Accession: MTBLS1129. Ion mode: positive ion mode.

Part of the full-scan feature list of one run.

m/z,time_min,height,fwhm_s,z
133.063,6.25,3.5e3,16,-
293.155,6.25,3.4e3,3,-
126.990,6.26,3.7e3,2,-
757.468,6.27,1.2e4,3,1
292.654,6.27,9.2e3,3,-
316.229,6.27,5.7e3,3,-
329.205,6.27,6.2e3,3,-
336.309,6.28,1.8e4,3,1
151.096,6.28,7.8e3,3,1
375.207,6.28,4.8e3,4,-
538.240,6.28,3.1e3,2,-
436.282,6.28,1.9e4,4,1
492.239,6.28,1.3e4,3,1
449.196,6.28,1.0e4,3,-
530.322,6.28,6.5e3,6,1
691.460,6.28,4.4e3,4,-
454.513,6.28,4.4e3,2,-
476.274,6.29,2.0e4,3,1
380.336,6.29,7.5e3,3,1
450.355,6.29,6.4e3,2,1
685.390,6.29,5.4e3,4,1
729.418,6.29,3.7e3,3,1
490.222,6.29,3.2e3,3,1
494.293,6.30,1.4e4,3,2
647.434,6.30,8.2e3,4,-
692.487,6.30,5.0e3,4,1
664.726,6.30,4.9e3,3,-
343.195,6.30,4.1e3,4,2
237.002,6.30,3.8e3,8,-
280.174,6.31,1.1e4,4,-
302.136,6.31,5.2e3,4,-
343.200,6.31,4.1e3,3,-
665.256,6.31,4.1e3,3,1
497.972,6.31,1.2e4,2,-
564.314,6.31,1.1e4,3,1
526.299,6.31,9.9e3,3,2
289.177,6.31,8.4e3,3,2
318.118,6.31,7.9e3,4,-
356.528,6.31,6.9e3,3,3
318.622,6.31,6.8e3,3,-
269.647,6.31,6.7e3,3,-
277.665,6.31,5.8e3,4,-
557.796,6.31,5.3e3,3,2
374.187,6.31,5.1e3,4,2
762.975,6.31,4.7e3,2,2
618.246,6.31,4.7e3,3,-
619.264,6.31,4.5e3,2,-
524.296,6.31,4.3e3,3,2
327.121,6.31,3.7e3,4,-
534.792,6.31,3.2e3,3,-
603.297,6.32,1.9e4,3,1
603.409,6.32,1.1e4,4,-
280.170,6.32,1.0e4,4,-
507.324,6.32,1.0e4,3,2
184.073,6.32,9.7e3,2,-
444.369,6.32,7.7e3,3,1
177.956,6.32,7.5e3,5,-
318.617,6.32,7.4e3,3,-
602.272,6.32,6.5e3,3,-
586.301,6.32,5.8e3,3,1
258.640,6.32,5.0e3,4,-
321.182,6.32,4.6e3,4,2
619.258,6.32,4.0e3,3,-
991.660,6.32,3.9e3,2,1
664.241,6.32,3.9e3,4,-
570.265,6.32,3.8e3,2,-
565.781,6.32,3.6e3,3,-
267.943,6.32,3.5e3,2,-
289.675,6.32,3.5e3,2,-
301.634,6.32,1.4e4,3,1
620.690,6.32,1.1e4,3,-
641.362,6.32,7.0e3,4,1
648.465,6.32,6.8e3,3,1
297.144,6.32,3.5e3,3,2
279.092,6.33,1.0e4,28,-
604.437,6.33,9.9e3,3,-
544.335,6.33,6.9e3,3,1
299.171,6.33,5.1e3,5,2
559.382,6.34,1.7e4,4,-
576.655,6.34,1.6e4,3,-
280.653,6.34,1.3e4,3,-
236.999,6.34,3.9e3,6,-
435.305,6.35,7.0e3,4,2
560.410,6.35,1.4e4,3,1
532.619,6.35,1.3e4,3,-
365.136,6.35,1.2e4,8,1
553.309,6.35,8.3e3,4,1
627.538,6.36,3.2e3,3,-
282.907,6.36,3.6e3,4,-
234.040,6.36,3.3e3,12,-
516.385,6.37,1.6e4,3,1
399.250,6.37,1.5e4,3,-
509.285,6.37,7.6e3,3,1
488.583,6.37,7.5e3,3,-
465.260,6.37,6.5e3,4,1
437.198,6.37,5.4e3,7,-
337.106,6.37,4.2e3,12,-
428.333,6.38,2.0e4,4,1
384.304,6.38,1.0e4,3,-
271.154,6.38,9.4e3,4,-
405.463,6.38,5.4e3,2,-
315.180,6.38,5.3e3,4,-
229.139,6.38,4.1e3,3,-
377.207,6.38,3.8e3,5,1
449.501,6.38,3.7e3,3,-
356.279,6.38,5.9e3,4,-
272.933,6.39,5.9e3,4,-
463.264,6.39,3.8e3,4,1
126.991,6.39,3.7e3,40,-
337.273,6.39,3.4e3,6,-
282.903,6.39,3.5e3,4,-
303.231,6.40,1.1e4,3,1
184.003,6.40,9.5e3,41,-
327.247,6.40,4.0e3,4,-
165.047,6.40,3.6e3,43,-
218.151,6.40,3.3e3,4,-
399.765,6.42,3.7e3,2,-
284.330,6.43,1.6e4,3,1
316.230,6.43,6.9e3,4,-
147.037,6.44,3.3e3,1,-
475.213,6.44,2.1e4,4,-
339.289,6.44,1.7e4,4,1
480.530,6.44,8.6e3,2,-
518.256,6.45,1.7e4,3,1
462.297,6.45,1.6e4,4,1
251.645,6.45,4.1e3,4,-
498.229,6.45,3.7e3,4,-
234.040,6.45,3.4e3,6,-
372.348,6.46,6.1e3,3,1
520.306,6.46,5.3e3,3,2
426.566,6.46,1.6e4,2,-
448.340,6.46,8.9e3,3,-
478.277,6.46,4.1e3,2,2
322.632,6.47,1.2e4,4,2
560.309,6.47,8.7e3,3,1
289.658,6.47,8.6e3,4,2
485.261,6.47,8.2e3,3,1
629.307,6.47,6.3e3,2,1
257.601,6.47,4.8e3,4,-
314.641,6.47,4.6e3,5,2
331.126,6.47,3.8e3,3,-
272.666,6.47,1.2e4,4,-
499.301,6.47,1.1e4,3,2
504.344,6.47,1.1e4,3,1
522.768,6.47,8.4e3,2,-
541.331,6.47,6.8e3,3,2
590.329,6.47,4.0e3,4,1
239.633,6.47,3.4e3,3,-
331.624,6.47,3.2e3,4,-
266.284,6.48,8.4e3,3,-
623.295,6.48,7.6e3,4,1
456.217,6.48,6.2e3,3,-
474.228,6.48,4.9e3,3,-
457.271,6.48,3.4e3,2,2
279.092,6.48,9.7e3,5,-
539.237,6.48,4.3e3,4,1
417.235,6.48,3.2e3,4,-
260.658,6.49,6.0e3,3,-
506.276,6.49,3.6e3,4,-
259.648,6.49,1.5e4,2,-
231.910,6.49,3.3e3,2,-
400.303,6.50,5.2e3,12,-
530.323,6.50,1.5e4,3,-
188.919,6.51,1.5e4,1,-
321.213,6.51,1.5e4,2,-
101.949,6.51,1.2e4,2,-
231.908,6.51,9.5e3,2,-
151.035,6.51,8.0e3,12,-
77.038,6.51,5.1e3,2,-
100.111,6.51,4.4e3,3,-
548.371,6.52,3.5e3,4,-
572.371,6.52,1.8e4,3,1
363.319,6.52,6.4e3,3,-
808.579,6.52,4.6e3,21,-
300.992,6.53,8.5e3,5,1
305.663,6.53,5.1e3,3,2
399.767,6.53,3.8e3,5,-
236.999,6.53,3.6e3,8,-
502.290,6.53,1.1e4,3,-
406.272,6.55,1.1e4,5,1
301.141,6.55,6.7e3,5,-
399.177,6.55,8.9e3,4,-
399.773,6.55,4.4e3,3,-
355.072,6.55,3.5e3,3,-
371.100,6.56,3.9e3,3,-
259.150,6.56,3.8e3,3,-
355.067,6.56,3.7e3,3,-
147.035,6.56,3.4e3,2,-
510.354,6.57,7.1e3,6,1
239.969,6.58,5.6e3,3,-
326.378,6.58,4.7e3,3,1
282.903,6.59,3.6e3,19,-
237.002,6.59,3.3e3,3,-
229.139,6.60,4.4e3,4,-
445.339,6.61,3.5e3,3,-
440.408,6.61,8.1e3,3,1
486.295,6.62,2.0e4,4,1
251.636,6.62,2.0e4,4,2
502.261,6.62,1.2e4,4,1
414.356,6.62,7.4e3,3,-
231.907,6.62,3.7e3,3,-
824.531,6.62,3.2e3,4,1
459.217,6.62,1.7e4,4,1
464.532,6.62,9.6e3,3,-
261.130,6.62,3.9e3,12,-
292.300,6.62,3.5e3,4,1
273.663,6.63,4.3e3,4,-
243.644,6.63,3.5e3,3,2
508.375,6.63,1.6e4,3,1
780.508,6.63,5.9e3,3,1
273.667,6.63,3.6e3,4,-
506.357,6.64,1.2e4,4,1
581.361,6.64,9.1e3,3,-
293.663,6.64,1.3e4,3,2
570.353,6.65,6.0e3,3,1
756.547,6.65,3.2e3,11,-
468.310,6.65,1.2e4,3,1
368.352,6.65,3.4e3,3,-
603.528,6.66,4.2e3,3,-
468.305,6.66,1.1e4,3,1
375.249,6.66,3.7e3,3,-
218.151,6.66,3.6e3,8,-
736.480,6.67,8.4e3,4,1
756.544,6.67,3.2e3,2,-
274.656,6.68,7.8e3,3,-
272.936,6.69,4.8e3,12,-
722.501,6.70,3.9e3,5,1
150.102,6.70,3.4e3,9,-
182.962,6.70,3.3e3,38,-
349.294,6.70,1.9e4,3,-
692.455,6.70,7.2e3,4,1
343.223,6.70,6.7e3,3,1
306.271,6.70,6.0e3,4,1
394.351,6.70,5.3e3,4,-
389.221,6.70,3.8e3,4,1
69.994,6.70,3.4e3,59,-
330.250,6.70,3.4e3,3,-
151.096,6.71,8.3e3,3,-
330.244,6.71,3.3e3,6,-
354.286,6.72,3.3e3,10,-
228.233,6.72,9.0e3,4,-
239.969,6.72,5.7e3,4,-
678.476,6.72,5.4e3,5,1
427.304,6.72,4.5e3,20,-
648.432,6.73,6.1e3,3,1
445.338,6.73,3.2e3,6,-
255.942,6.74,6.8e3,2,-
452.313,6.74,1.8e4,5,1
279.092,6.75,9.4e3,16,-
634.451,6.75,7.2e3,5,1
669.422,6.75,3.6e3,4,-
538.344,6.76,3.4e3,11,-
604.406,6.76,5.6e3,4,1
590.425,6.77,8.5e3,5,1
115.963,6.77,7.7e3,169,-
229.139,6.78,4.3e3,3,-
546.398,6.79,7.5e3,5,1
490.329,6.80,1.7e4,3,-
560.379,6.80,4.9e3,5,-
536.370,6.80,4.6e3,4,-
577.519,6.80,3.9e3,32,-
182.960,6.80,4.0e3,3,-
173.133,6.80,3.4e3,4,-
502.371,6.81,5.4e3,5,-
709.490,6.81,3.3e3,8,1
758.573,6.81,3.3e3,3,-
124.961,6.81,3.2e3,17,-
472.356,6.81,3.1e3,3,-
463.302,6.82,4.7e3,5,-
197.916,6.82,3.6e3,54,-
458.349,6.83,3.2e3,6,-
360.362,6.83,9.0e3,4,-
375.249,6.83,6.0e3,6,1
419.277,6.83,5.2e3,5,1
272.933,6.83,4.1e3,4,-
130.964,6.83,3.7e3,3,-
516.352,6.84,4.2e3,3,1
279.092,6.85,9.9e3,2,-
722.515,6.85,4.1e3,4,-
574.390,6.86,4.3e3,4,-
133.063,6.86,4.3e3,41,-
472.363,6.86,3.6e3,5,-
272.933,6.87,3.8e3,6,-
504.305,6.88,9.1e3,4,-
520.273,6.88,4.0e3,4,-
477.227,6.88,3.7e3,5,-
260.641,6.88,7.4e3,3,-
261.130,6.88,4.6e3,12,-
330.244,6.89,3.6e3,5,-
281.662,6.90,1.7e4,3,2
104.107,6.90,1.6e4,4,1
546.353,6.90,1.6e4,3,1
608.322,6.91,3.8e3,4,1
312.363,6.92,8.6e3,3,1
627.532,6.92,6.1e3,37,1
117.959,6.93,3.7e3,137,-
166.106,6.94,3.3e3,13,-
261.127,6.94,4.9e3,3,-
124.961,6.94,3.1e3,11,-
400.379,6.95,5.0e3,3,1
399.769,6.95,6.3e3,59,-
538.345,6.96,3.1e3,3,-
225.911,6.96,1.0e4,61,-
437.191,6.96,3.7e3,15,-
309.204,6.97,1.3e4,3,-
478.327,6.97,6.8e3,16,1
297.240,6.97,3.5e3,4,-
538.336,6.97,3.3e3,3,-
627.529,6.98,6.0e3,5,-
480.406,6.98,4.8e3,4,-
272.936,6.98,3.4e3,1,-
627.538,6.99,6.1e3,4,-
400.302,6.99,3.2e3,6,-
471.331,6.99,3.1e3,14,-
472.363,6.99,3.2e3,8,-
441.188,7.00,1.1e4,3,1
425.426,7.00,5.3e3,2,-
443.250,7.00,4.6e3,9,-
329.160,7.00,3.4e3,3,-
198.940,7.01,1.3e4,1,-
338.341,7.01,1.0e4,2,-
151.035,7.01,8.4e3,1,-
231.909,7.01,8.3e3,1,-
448.289,7.02,8.8e3,3,-
566.277,7.02,1.2e4,3,1
421.270,7.02,1.1e4,39,1
725.553,7.02,1.0e4,7,1
780.549,7.02,7.4e3,3,-
828.545,7.02,6.8e3,5,1
588.258,7.02,4.5e3,4,-
302.616,7.02,4.1e3,4,-
270.144,7.02,4.1e3,2,-
867.535,7.02,3.1e3,5,1
501.298,7.03,1.9e4,3,2
538.244,7.03,1.4e4,4,1
310.309,7.03,1.2e4,4,1
482.838,7.03,9.1e3,2,1
518.255,7.03,8.4e3,4,-
500.243,7.03,6.1e3,4,-
805.548,7.03,6.0e3,5,-
261.650,7.03,5.7e3,3,2
583.266,7.03,4.7e3,4,1
831.566,7.03,4.7e3,6,-
290.138,7.03,4.4e3,3,-
494.320,7.03,4.2e3,2,-
730.538,7.03,3.6e3,20,-
963.637,7.03,3.4e3,2,1
279.612,7.03,3.4e3,4,-
271.980,7.03,3.1e3,3,-
461.265,7.03,1.2e4,4,1
778.532,7.03,4.5e3,5,-
550.290,7.03,3.2e3,3,-
514.330,7.04,6.0e3,3,2
541.292,7.04,5.0e3,3,2
515.347,7.04,3.7e3,3,-
531.311,7.04,3.5e3,3,2
646.276,7.05,1.2e4,3,1
283.664,7.05,3.3e3,3,-
383.278,7.05,3.2e3,5,-
631.330,7.05,1.9e4,3,1
282.673,7.05,1.3e4,4,2
625.310,7.05,1.1e4,3,-
526.023,7.05,1.0e4,2,-
294.186,7.05,7.6e3,3,2
184.073,7.05,7.5e3,3,-
546.774,7.05,7.0e3,2,-
530.378,7.05,6.3e3,3,-
315.650,7.05,5.0e3,3,2
105.110,7.05,5.0e3,5,-
303.193,7.05,5.0e3,4,2
468.441,7.05,5.0e3,2,1
506.360,7.06,2.0e4,4,1
323.640,7.06,1.1e4,4,2
592.341,7.06,6.7e3,4,1
332.630,7.06,6.1e3,4,-
614.339,7.06,5.9e3,3,1
311.160,7.06,4.6e3,4,-
554.335,7.06,4.2e3,3,2
630.303,7.06,3.9e3,4,-
552.328,7.06,3.9e3,3,-
291.685,7.06,3.6e3,3,-
332.130,7.06,3.3e3,4,-
609.324,7.06,1.1e4,4,1
592.347,7.06,7.1e3,4,1
626.303,7.06,6.0e3,4,1
535.358,7.06,4.1e3,3,2
735.417,7.07,5.7e3,3,1
143.958,7.07,5.6e3,3,-
600.401,7.07,4.4e3,3,-
472.358,7.08,3.4e3,9,-
355.283,7.09,4.8e3,4,-
494.316,7.10,4.4e3,4,-
359.240,7.11,3.3e3,8,-
724.537,7.11,3.3e3,3,-
184.003,7.11,4.9e3,9,-
724.530,7.11,3.3e3,4,-
400.299,7.11,3.2e3,3,-
341.263,7.12,5.8e3,3,-
441.296,7.12,4.4e3,3,1
385.289,7.12,3.3e3,4,1
